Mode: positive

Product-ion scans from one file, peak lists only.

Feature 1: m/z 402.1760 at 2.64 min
- 402.1759 | 100.0

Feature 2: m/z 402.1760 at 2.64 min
- 354.8873 | 100.0;
- 224.0204 | 95.7;
- 162.9090 | 92.5;
- 239.9337 | 91.2;
- 379.4525 | 86.0

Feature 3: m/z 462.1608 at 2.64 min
- 462.1607 | 100.0

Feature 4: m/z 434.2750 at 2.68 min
- 434.2751 | 100.0

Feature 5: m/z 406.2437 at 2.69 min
- 406.2436 | 100.0

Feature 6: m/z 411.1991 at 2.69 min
- 411.1989 | 100.0

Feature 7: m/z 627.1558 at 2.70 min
- 627.1560 | 100.0

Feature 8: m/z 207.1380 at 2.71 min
- 207.1380 | 100.0

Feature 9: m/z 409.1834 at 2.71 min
- 409.1834 | 100.0

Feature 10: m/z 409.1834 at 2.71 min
- 409.1832 | 100.0;
- 177.7962 | 1.0;
- 139.0693 | 0.7

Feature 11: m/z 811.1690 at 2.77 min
- 811.1692 | 100.0

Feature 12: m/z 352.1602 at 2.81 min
- 352.1603 | 100.0

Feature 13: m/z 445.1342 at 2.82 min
- 445.1342 | 100.0

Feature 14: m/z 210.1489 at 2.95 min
- 210.1489 | 100.0

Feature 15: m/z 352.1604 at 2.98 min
- 352.1606 | 100.0

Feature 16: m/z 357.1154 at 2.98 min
- 357.1154 | 100.0

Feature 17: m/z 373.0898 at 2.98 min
- 373.0898 | 100.0

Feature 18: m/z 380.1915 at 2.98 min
- 380.1915 | 100.0

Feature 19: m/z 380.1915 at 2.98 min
- 109.9437 | 100.0;
- 308.9523 | 99.2;
- 80.0083 | 99.0;
- 72.0151 | 96.5

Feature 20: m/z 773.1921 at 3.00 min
- 773.1920 | 100.0

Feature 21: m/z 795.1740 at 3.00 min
- 795.1737 | 100.0

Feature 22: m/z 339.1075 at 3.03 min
- 339.1075 | 100.0

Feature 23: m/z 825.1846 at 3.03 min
- 825.1844 | 100.0

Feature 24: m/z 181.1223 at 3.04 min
- 181.1223 | 100.0

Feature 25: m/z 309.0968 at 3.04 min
- 309.0969 | 100.0

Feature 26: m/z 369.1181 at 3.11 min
- 369.1182 | 100.0

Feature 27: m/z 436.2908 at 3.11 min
- 436.2908 | 100.0

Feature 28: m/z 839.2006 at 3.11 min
- 839.2006 | 100.0;
- 838.1924 | 1.5

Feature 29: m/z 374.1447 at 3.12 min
- 374.1448 | 100.0

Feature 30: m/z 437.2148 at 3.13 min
- 437.2148 | 100.0
